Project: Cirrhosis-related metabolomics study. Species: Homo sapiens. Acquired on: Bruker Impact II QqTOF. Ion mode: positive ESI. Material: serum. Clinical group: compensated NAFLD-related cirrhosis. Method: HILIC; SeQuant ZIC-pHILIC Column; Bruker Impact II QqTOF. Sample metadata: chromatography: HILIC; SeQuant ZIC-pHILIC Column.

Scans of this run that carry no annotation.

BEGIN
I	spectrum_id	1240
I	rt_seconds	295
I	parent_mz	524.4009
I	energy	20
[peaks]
86.100	33
104.110	713
105.114	39
184.078	1000
185.082	58
504.354	24
506.369	41
522.363	443
END

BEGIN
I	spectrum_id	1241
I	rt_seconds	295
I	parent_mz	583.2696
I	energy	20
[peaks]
155.014	40
253.103	19
295.114	60
296.113	19
297.130	89
298.133	27
341.309	51
524.377	19
581.248	105
583.263	1000
END

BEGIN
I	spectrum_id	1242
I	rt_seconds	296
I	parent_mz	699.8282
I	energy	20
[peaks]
89.063	1000
103.079	458
133.090	630
147.105	554
177.117	230
184.078	636
191.134	201
END

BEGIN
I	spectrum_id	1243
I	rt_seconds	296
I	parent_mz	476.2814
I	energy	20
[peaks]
81.073	152
98.987	536
104.111	246
119.088	166
155.015	345
173.025	434
203.186	289
269.233	332
287.243	844
288.247	219
361.281	1000
362.283	170
363.297	278
441.248	445
459.259	304
END

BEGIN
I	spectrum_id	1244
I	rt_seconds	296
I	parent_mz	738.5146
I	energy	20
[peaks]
87.047	146
87.083	155
89.063	1000
103.079	333
133.090	754
147.107	287
177.117	167
191.133	271
205.147	160
496.349	171
END

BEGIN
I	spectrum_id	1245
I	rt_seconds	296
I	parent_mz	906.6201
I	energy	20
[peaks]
496.347	1000
497.350	267
498.351	42
627.544	23
628.549	20
END

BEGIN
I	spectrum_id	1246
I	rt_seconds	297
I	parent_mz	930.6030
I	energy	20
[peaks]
496.348	1000
497.352	253
498.355	41
520.348	41
522.364	126
523.364	30
524.380	172
525.385	28
END

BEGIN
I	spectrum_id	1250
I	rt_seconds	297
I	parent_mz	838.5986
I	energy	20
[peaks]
89.063	1000
103.079	417
133.091	625
147.105	452
496.349	277
524.375	349
END

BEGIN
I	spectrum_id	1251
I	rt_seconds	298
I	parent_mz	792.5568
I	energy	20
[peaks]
87.084	267
89.063	1000
103.079	518
129.095	203
133.090	713
147.106	507
177.118	283
191.132	324
205.148	209
496.346	725
END

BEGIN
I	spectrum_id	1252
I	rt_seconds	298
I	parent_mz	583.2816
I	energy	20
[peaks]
155.015	305
295.114	683
297.129	661
298.130	268
341.310	271
524.373	220
581.248	1000
END

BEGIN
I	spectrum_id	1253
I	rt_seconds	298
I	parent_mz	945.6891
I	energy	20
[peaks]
496.348	1000
497.351	250
498.351	64
510.362	78
524.377	46
END

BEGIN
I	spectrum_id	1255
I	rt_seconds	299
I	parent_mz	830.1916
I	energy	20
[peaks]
87.084	179
89.063	859
101.099	235
103.079	452
133.090	403
147.106	317
161.120	154
177.118	219
191.132	208
496.348	1000
497.355	192
522.364	323
524.380	375
525.381	225
END

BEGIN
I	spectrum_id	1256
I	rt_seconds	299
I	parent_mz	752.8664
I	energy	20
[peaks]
89.063	1000
101.063	264
103.079	406
117.095	207
131.110	296
133.091	760
147.106	517
177.118	276
191.134	309
END

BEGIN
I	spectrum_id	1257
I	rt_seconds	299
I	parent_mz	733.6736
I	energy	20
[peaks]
87.048	160
87.083	155
89.063	1000
101.100	171
103.079	391
117.095	168
133.089	723
145.126	173
147.106	344
177.115	316
191.134	201
205.148	150
END

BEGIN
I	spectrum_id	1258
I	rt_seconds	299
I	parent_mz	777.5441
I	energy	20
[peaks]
87.047	218
87.084	232
89.063	1000
101.062	305
103.079	660
115.116	238
133.090	722
145.125	223
147.105	569
159.143	311
177.117	239
191.133	243
205.148	193
249.175	192
496.348	248
END

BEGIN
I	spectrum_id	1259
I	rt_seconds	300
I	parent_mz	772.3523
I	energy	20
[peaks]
87.083	196
89.063	1000
101.100	214
103.079	530
133.090	739
134.093	144
147.106	268
177.117	173
191.132	233
205.148	177
583.264	177
END

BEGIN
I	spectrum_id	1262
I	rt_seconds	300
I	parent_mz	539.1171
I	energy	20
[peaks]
104.111	63
184.078	88
539.120	1000
END

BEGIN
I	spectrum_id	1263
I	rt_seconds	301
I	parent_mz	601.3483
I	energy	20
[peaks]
155.015	98
335.080	95
339.295	109
341.311	1000
342.315	197
393.248	63
583.333	230
584.337	83
END

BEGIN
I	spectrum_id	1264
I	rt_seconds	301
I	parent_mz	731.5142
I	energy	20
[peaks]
89.063	1000
103.079	629
115.115	185
129.095	255
133.090	830
145.128	204
147.106	394
159.142	198
177.118	341
END

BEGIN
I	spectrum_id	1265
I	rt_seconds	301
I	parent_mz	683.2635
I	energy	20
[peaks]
87.048	246
87.084	282
89.063	1000
103.078	412
133.090	496
147.106	408
191.131	277
333.151	264
529.212	210
663.461	573
664.462	418
683.262	515
END

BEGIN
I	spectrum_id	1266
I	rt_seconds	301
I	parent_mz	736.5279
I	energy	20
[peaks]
87.048	241
87.084	194
89.063	1000
101.064	148
101.100	214
103.079	374
115.116	134
117.095	138
133.090	764
147.105	328
177.118	230
191.133	173
END

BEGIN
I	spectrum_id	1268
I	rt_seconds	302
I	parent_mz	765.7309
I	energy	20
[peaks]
87.083	235
89.063	1000
101.063	217
101.099	164
103.079	566
117.095	146
133.090	651
145.125	165
147.105	462
161.122	197
177.116	267
191.133	277
END

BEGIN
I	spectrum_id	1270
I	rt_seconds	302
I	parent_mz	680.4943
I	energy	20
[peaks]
87.047	208
87.084	250
89.063	736
101.063	217
101.099	208
103.079	528
131.110	250
133.090	627
147.106	470
177.117	378
333.151	228
663.463	1000
664.465	406
END

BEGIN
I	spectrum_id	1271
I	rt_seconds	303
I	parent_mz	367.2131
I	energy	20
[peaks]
367.217	1000
END

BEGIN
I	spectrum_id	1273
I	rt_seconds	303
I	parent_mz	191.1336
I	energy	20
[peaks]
67.057	232
71.052	180
93.073	200
95.089	1000
109.104	179
119.089	220
137.100	407
155.112	114
END

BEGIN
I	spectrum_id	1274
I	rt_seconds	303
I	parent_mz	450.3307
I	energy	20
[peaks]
76.042	80
95.090	100
98.987	165
155.014	365
173.025	118
245.232	74
263.241	277
321.264	78
337.280	690
338.282	182
339.295	307
414.307	1000
415.310	255
417.247	368
418.245	127
419.261	129
432.317	219
END

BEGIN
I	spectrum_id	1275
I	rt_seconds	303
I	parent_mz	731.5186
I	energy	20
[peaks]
87.047	215
89.063	1000
101.064	203
101.099	196
103.079	467
117.094	180
133.090	921
147.105	478
177.117	329
191.133	254
END

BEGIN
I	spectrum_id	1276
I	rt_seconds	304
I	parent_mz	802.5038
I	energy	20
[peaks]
87.047	71
87.084	67
89.063	457
101.098	99
103.079	194
117.094	82
133.090	258
147.107	152
177.118	96
184.079	65
191.133	77
205.149	72
496.349	1000
497.351	374
498.353	74
END

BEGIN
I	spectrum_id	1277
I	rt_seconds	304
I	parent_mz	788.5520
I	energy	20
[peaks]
87.049	200
87.083	155
89.063	1000
101.064	202
103.079	404
115.116	192
117.094	140
129.096	161
131.112	149
133.090	666
147.106	419
159.143	167
177.117	189
184.078	141
191.132	190
205.150	170
786.599	204
END

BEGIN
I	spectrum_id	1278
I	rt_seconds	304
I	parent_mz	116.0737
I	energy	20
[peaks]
72.084	1000
END

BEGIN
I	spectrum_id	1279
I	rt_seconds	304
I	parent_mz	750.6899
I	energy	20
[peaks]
87.048	141
87.084	150
89.063	1000
101.064	138
101.100	149
103.079	541
115.115	194
117.095	144
131.113	179
133.090	852
147.106	441
159.144	131
177.118	345
191.133	237
END

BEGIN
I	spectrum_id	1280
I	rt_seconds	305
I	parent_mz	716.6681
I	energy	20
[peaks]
73.031	189
89.063	1000
101.063	297
101.099	213
103.079	403
133.090	763
147.106	366
177.117	427
191.133	364
205.149	182
END

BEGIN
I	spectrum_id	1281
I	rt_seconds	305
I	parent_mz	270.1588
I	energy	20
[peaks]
84.047	325
89.064	618
97.104	245
103.043	1000
130.055	757
133.090	604
147.081	370
207.127	296
253.134	286
END

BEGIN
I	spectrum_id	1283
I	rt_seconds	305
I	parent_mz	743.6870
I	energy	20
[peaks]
73.068	151
85.069	134
87.048	133
87.084	208
89.063	1000
103.079	454
129.095	184
131.111	128
133.090	691
147.105	475
177.117	279
191.132	194
235.157	144
496.349	167
END

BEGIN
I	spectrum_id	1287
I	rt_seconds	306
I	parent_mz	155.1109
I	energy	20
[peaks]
92.052	625
95.088	429
108.048	599
112.026	448
136.044	790
153.071	1000
END

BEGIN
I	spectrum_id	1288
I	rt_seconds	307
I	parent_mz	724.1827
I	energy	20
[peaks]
87.047	190
87.083	323
89.063	1000
101.100	238
103.079	525
115.115	219
129.095	145
133.090	669
145.127	149
147.106	525
177.117	270
191.133	324
END

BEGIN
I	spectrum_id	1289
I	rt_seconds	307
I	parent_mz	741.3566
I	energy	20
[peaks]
73.068	156
85.068	113
87.047	177
87.083	210
89.063	1000
101.063	163
101.100	196
103.079	335
115.116	162
117.096	118
133.090	521
147.106	381
161.122	135
177.117	234
191.133	196
205.149	112
235.159	137
496.344	201
END

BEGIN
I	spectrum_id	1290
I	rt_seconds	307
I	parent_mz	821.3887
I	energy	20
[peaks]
87.084	439
89.063	1000
101.099	247
103.079	589
115.116	213
117.095	206
133.090	764
145.128	266
147.106	435
161.122	347
177.117	327
191.133	437
205.150	239
520.351	242
522.365	383
524.381	610
END

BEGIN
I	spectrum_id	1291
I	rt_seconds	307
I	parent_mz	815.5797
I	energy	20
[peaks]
73.030	176
85.068	195
87.047	172
87.083	233
89.063	596
101.063	181
101.099	178
103.079	517
115.116	217
117.095	193
133.090	790
145.126	175
147.106	451
177.117	283
191.131	254
496.348	1000
497.351	260
END

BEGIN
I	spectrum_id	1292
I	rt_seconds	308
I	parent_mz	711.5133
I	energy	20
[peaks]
73.068	163
87.048	184
89.063	1000
101.064	195
103.079	446
115.115	140
131.111	164
133.090	644
147.105	334
159.141	150
177.118	181
END

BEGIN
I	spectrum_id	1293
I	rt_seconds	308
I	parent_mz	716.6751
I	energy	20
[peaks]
87.047	156
87.082	149
89.063	1000
101.063	178
101.100	128
103.079	504
117.096	123
133.090	560
145.126	120
147.106	315
177.118	198
191.132	251
235.159	139
END

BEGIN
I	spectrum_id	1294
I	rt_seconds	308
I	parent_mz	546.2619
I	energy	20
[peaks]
86.099	48
104.111	587
105.114	35
184.078	653
185.083	29
197.086	204
335.191	80
414.306	142
415.309	31
432.320	37
526.334	56
544.348	1000
END

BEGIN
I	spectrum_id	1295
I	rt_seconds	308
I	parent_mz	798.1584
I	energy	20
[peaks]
73.068	60
87.047	66
87.083	73
89.062	369
101.063	92
101.100	58
103.078	181
115.116	77
117.094	70
129.095	68
133.090	242
145.126	66
147.105	166
177.117	111
191.133	95
205.149	73
496.347	1000
497.351	225
END

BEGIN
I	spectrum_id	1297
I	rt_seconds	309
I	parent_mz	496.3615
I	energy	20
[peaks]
86.100	29
104.110	575
105.114	30
184.078	1000
185.081	53
478.338	45
END

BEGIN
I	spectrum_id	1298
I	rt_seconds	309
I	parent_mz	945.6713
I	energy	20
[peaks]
496.348	1000
497.351	323
498.354	54
945.668	21
END

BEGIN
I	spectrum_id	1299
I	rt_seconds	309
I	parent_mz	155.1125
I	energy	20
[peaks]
92.053	827
136.043	1000
153.070	979
END

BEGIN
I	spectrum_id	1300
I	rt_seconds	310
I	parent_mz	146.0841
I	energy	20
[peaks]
84.085	1000
146.085	538
END

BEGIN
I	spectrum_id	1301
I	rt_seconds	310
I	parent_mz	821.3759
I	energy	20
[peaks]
87.048	174
87.084	289
89.063	1000
101.100	172
103.079	480
117.095	178
129.095	183
133.090	627
145.127	235
147.105	408
159.142	167
177.117	277
191.133	269
205.149	158
393.248	205
496.346	182
522.366	430
524.379	515
END

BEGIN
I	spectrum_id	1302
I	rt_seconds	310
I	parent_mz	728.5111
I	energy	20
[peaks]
73.031	157
87.048	180
87.084	149
89.063	1000
101.064	142
101.100	133
103.079	431
133.090	474
145.126	142
147.106	287
161.122	127
177.117	250
191.134	191
END

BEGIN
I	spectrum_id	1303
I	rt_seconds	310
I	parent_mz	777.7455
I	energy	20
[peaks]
73.031	126
87.047	143
87.084	287
89.063	1000
101.100	174
103.078	470
131.112	115
133.090	662
145.126	142
147.105	300
177.116	185
184.078	166
191.133	206
205.150	150
235.159	145
496.349	245
END

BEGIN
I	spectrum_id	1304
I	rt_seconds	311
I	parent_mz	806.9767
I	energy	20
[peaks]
87.047	209
87.084	322
89.063	1000
101.064	233
101.099	200
103.079	461
117.095	230
129.095	183
131.112	220
133.091	727
145.127	182
147.107	453
159.142	158
177.117	239
184.078	242
191.132	282
205.149	199
496.346	436
END

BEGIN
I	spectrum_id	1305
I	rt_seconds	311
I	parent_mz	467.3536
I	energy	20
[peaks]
104.111	221
184.078	359
339.275	108
414.308	1000
415.310	258
432.318	570
433.322	239
450.329	370
END

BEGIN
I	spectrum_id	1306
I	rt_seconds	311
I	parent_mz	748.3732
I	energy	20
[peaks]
87.047	172
87.084	121
89.063	1000
101.063	181
101.099	151
103.079	507
129.096	134
131.111	120
133.090	576
145.126	110
147.106	305
159.144	144
177.116	323
191.134	266
301.125	170
END

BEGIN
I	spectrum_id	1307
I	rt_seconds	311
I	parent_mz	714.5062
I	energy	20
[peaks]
85.068	146
87.048	154
89.063	1000
101.100	146
103.079	462
117.095	141
133.090	803
147.106	423
159.143	133
177.117	220
191.134	203
205.149	206
END

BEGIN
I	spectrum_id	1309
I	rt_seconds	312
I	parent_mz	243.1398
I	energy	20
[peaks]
84.048	1000
86.101	540
130.054	546
132.107	381
END

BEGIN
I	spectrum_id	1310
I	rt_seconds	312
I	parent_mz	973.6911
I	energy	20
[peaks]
496.347	176
497.356	47
520.351	54
521.349	37
522.363	604
523.366	170
524.378	1000
525.382	289
526.385	53
973.692	37
END

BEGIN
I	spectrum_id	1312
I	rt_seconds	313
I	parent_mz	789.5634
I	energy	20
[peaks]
87.048	146
87.083	227
89.063	986
101.064	151
101.099	167
103.078	609
117.095	196
129.095	160
133.090	1000
147.107	398
159.143	203
161.122	168
177.116	354
191.134	352
205.146	158
786.610	188
END

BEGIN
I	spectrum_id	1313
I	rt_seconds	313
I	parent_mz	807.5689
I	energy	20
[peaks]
73.068	224
87.048	208
87.083	304
89.063	1000
101.062	348
101.100	231
103.079	754
115.115	196
117.095	238
129.095	212
133.089	841
145.127	272
147.105	519
177.116	400
184.079	373
191.132	422
496.352	554
807.580	228
END

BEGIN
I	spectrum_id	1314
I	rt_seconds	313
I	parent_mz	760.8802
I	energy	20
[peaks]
87.047	185
87.084	175
89.063	1000
101.063	167
101.100	166
103.079	474
117.095	110
129.095	149
133.090	644
145.126	107
147.106	362
161.122	118
177.116	238
184.079	320
191.132	297
205.149	125
301.126	150
758.578	483
END

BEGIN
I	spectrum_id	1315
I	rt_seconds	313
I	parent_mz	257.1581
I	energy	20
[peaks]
83.089	197
84.048	392
111.084	199
130.054	1000
147.081	350
END
